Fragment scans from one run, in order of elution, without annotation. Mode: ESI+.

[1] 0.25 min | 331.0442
data <- data.frame(mass = c(56.9653, 80.9479, 82.9449, 96.9217, 98.9190, 225.0546, 243.0646, 269.0440, 287.0545, 305.0653),
  RelativeIntensity = c(34, 100, 85, 44, 19, 43, 46, 34, 73, 21))

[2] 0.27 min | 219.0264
data <- data.frame(mass = c(62.9821, 80.9480, 82.9450, 85.0285, 90.9766, 98.9752, 116.9861, 134.9962, 159.0505, 177.0611),
  RelativeIntensity = c(5, 4, 100, 5, 25, 5, 5, 4, 19, 15))

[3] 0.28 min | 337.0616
data <- data.frame(mass = c(132.0031, 138.0525, 146.0187, 175.0453, 178.0084, 203.0765, 204.0243, 233.0508, 279.0560, 337.0616),
  RelativeIntensity = c(19, 7, 6, 10, 6, 16, 31, 6, 18, 100))

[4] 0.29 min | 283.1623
data <- data.frame(mass = c(80.9480, 96.9218, 140.0681, 150.0774, 164.9304, 166.0839, 167.0876, 283.1624),
  RelativeIntensity = c(3, 4, 52, 11, 6, 100, 3, 11))

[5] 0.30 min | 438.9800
data <- data.frame(mass = c(62.9821, 80.9479, 82.9449, 96.9217, 199.9909, 323.0197, 381.0222, 403.0077, 404.0109),
  RelativeIntensity = c(4, 10, 4, 4, 4, 4, 15, 100, 6))

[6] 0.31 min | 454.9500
data <- data.frame(mass = c(80.9480, 96.9217, 396.9904, 397.9907, 408.9845, 418.9801, 454.9514),
  RelativeIntensity = c(47, 3, 100, 4, 6, 20, 6))

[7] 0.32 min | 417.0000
data <- data.frame(mass = c(62.9822, 80.9480, 199.9911, 255.0322, 323.0194, 337.0353, 359.0441, 381.0259, 382.0287),
  RelativeIntensity = c(3, 9, 24, 10, 4, 7, 10, 100, 7))

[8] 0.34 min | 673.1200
data <- data.frame(mass = c(199.9905, 203.0768, 204.0241, 247.0666, 315.0794, 337.0621, 381.0255),
  RelativeIntensity = c(9, 3, 9, 3, 68, 100, 36))

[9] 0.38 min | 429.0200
data <- data.frame(mass = c(56.9653, 225.0548, 243.0652, 261.0750, 269.0442, 287.0544, 305.0650, 331.0443, 331.0838, 332.0486),
  RelativeIntensity = c(9, 24, 28, 8, 17, 54, 18, 100, 4, 4))

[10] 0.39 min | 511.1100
data <- data.frame(mass = c(56.9652, 199.0752, 225.0540, 243.0652, 269.0435, 287.0547, 305.0647, 320.6566, 331.0447, 332.0475),
  RelativeIntensity = c(4, 5, 18, 19, 14, 35, 9, 4, 100, 6))

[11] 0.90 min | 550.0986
data <- data.frame(mass = c(112.0994, 146.0600, 188.0705, 189.0725, 198.1309, 205.0972, 302.0194, 346.0098, 366.6932),
  RelativeIntensity = c(9, 19, 100, 7, 4, 34, 7, 6, 4))

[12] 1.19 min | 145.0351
data <- data.frame(mass = c(84.9597, 97.0075, 118.0650, 122.0191),
  RelativeIntensity = c(17, 9, 19, 100))

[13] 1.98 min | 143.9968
data <- data.frame(mass = c(84.9598, 97.0077, 102.9702, 120.0236, 120.9809, 122.0193),
  RelativeIntensity = c(100, 18, 23, 41, 11, 58))

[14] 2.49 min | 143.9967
data <- data.frame(mass = c(78.9971, 84.9597, 97.0075, 102.0129, 102.9702, 120.0235, 120.9810, 122.0191),
  RelativeIntensity = c(5, 100, 26, 6, 31, 54, 10, 88))

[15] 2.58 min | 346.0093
data <- data.frame(mass = c(70.0654, 72.9373, 90.9476, 112.0995, 116.9505, 132.9457, 133.1083, 174.0092, 237.9292, 302.0179),
  RelativeIntensity = c(24, 8, 5, 100, 7, 5, 4, 7, 5, 39))

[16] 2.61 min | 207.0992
data <- data.frame(mass = c(59.0796, 59.9106, 84.9597, 97.9127, 102.9704, 112.9310, 125.9861, 143.9965, 179.1924, 207.0988),
  RelativeIntensity = c(6, 6, 100, 7, 14, 6, 6, 30, 6, 79))

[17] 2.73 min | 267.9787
data <- data.frame(mass = c(117.0571, 132.0111, 143.0728, 197.9720, 224.9735, 225.9686, 267.9787),
  RelativeIntensity = c(39, 4, 20, 5, 5, 100, 26))

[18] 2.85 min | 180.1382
data <- data.frame(mass = c(56.9652, 97.9912, 116.0018, 116.9719, 134.0122, 139.9881, 155.9750, 156.9694, 166.0772, 180.1379),
  RelativeIntensity = c(100, 55, 51, 35, 58, 7, 7, 6, 6, 76))

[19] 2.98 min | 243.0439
data <- data.frame(mass = c(56.9652, 179.0011, 197.0119, 198.0154, 215.0228, 220.0271),
  RelativeIntensity = c(6, 12, 100, 3, 31, 4))

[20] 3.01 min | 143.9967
data <- data.frame(mass = c(78.9972, 84.9597, 97.0076, 102.9702, 120.0235, 120.9806, 121.9664, 122.0191),
  RelativeIntensity = c(5, 100, 24, 22, 57, 13, 5, 89))

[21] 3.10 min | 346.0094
data <- data.frame(mass = c(70.0653, 72.9374, 99.9480, 112.0993, 114.9349, 150.9920, 174.0083, 229.9991, 243.0063, 302.0180),
  RelativeIntensity = c(25, 12, 9, 100, 6, 6, 9, 8, 9, 44))

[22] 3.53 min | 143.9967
data <- data.frame(mass = c(60.9580, 79.0181, 84.9597, 88.0230, 97.0075, 102.0130, 102.9702, 120.0235, 120.9809, 122.0191),
  RelativeIntensity = c(4, 7, 75, 5, 25, 4, 18, 48, 9, 100))

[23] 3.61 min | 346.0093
data <- data.frame(mass = c(70.0653, 72.9373, 99.9478, 112.0995, 116.9137, 116.9508, 132.9455, 143.9565, 229.9977, 302.0183),
  RelativeIntensity = c(21, 19, 7, 100, 5, 6, 9, 5, 6, 30))

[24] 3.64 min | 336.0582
data <- data.frame(mass = c(104.8794, 216.0689, 266.1278, 306.3294, 318.2072, 336.0623),
  RelativeIntensity = c(19, 19, 20, 19, 30, 100))

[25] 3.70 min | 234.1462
data <- data.frame(mass = c(56.9013, 102.0550, 189.0430, 234.1467),
  RelativeIntensity = c(6, 10, 17, 100))

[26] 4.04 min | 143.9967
data <- data.frame(mass = c(60.9581, 84.9597, 88.0230, 88.0757, 97.0075, 102.9702, 120.0235, 120.9807, 121.9659, 122.0192),
  RelativeIntensity = c(6, 72, 6, 6, 21, 19, 36, 7, 8, 100))

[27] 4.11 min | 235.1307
data <- data.frame(mass = c(66.9597, 78.8982, 102.0548, 108.9681, 151.0755, 235.1309),
  RelativeIntensity = c(6, 6, 17, 7, 13, 100))

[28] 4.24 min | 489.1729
data <- data.frame(mass = c(56.9652, 154.9318, 172.9425, 190.9535, 195.9592, 345.1732, 407.1230, 425.1301, 443.1408, 444.1437),
  RelativeIntensity = c(7, 11, 39, 27, 8, 9, 9, 34, 100, 12))

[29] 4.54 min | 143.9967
data <- data.frame(mass = c(60.9580, 79.0179, 84.9598, 88.0232, 97.0076, 102.9703, 120.0234, 120.9809, 121.9660, 122.0192),
  RelativeIntensity = c(6, 11, 61, 10, 21, 13, 35, 10, 26, 100))

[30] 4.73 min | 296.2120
data <- data.frame(mass = c(83.0855, 84.9596, 204.9333, 232.9283, 250.9385, 296.2114),
  RelativeIntensity = c(6, 7, 26, 62, 37, 100))

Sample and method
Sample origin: Homo sapiens
MS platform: Q Exactive
Time: Visit2
Method: C18 positive mode Q Exactive
Extract: methanol-water (4:1)
Sampling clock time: 17:20
Clinical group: sleep deprivation
Material: blood plasma
Project: ONR Primary - Human-Plasma
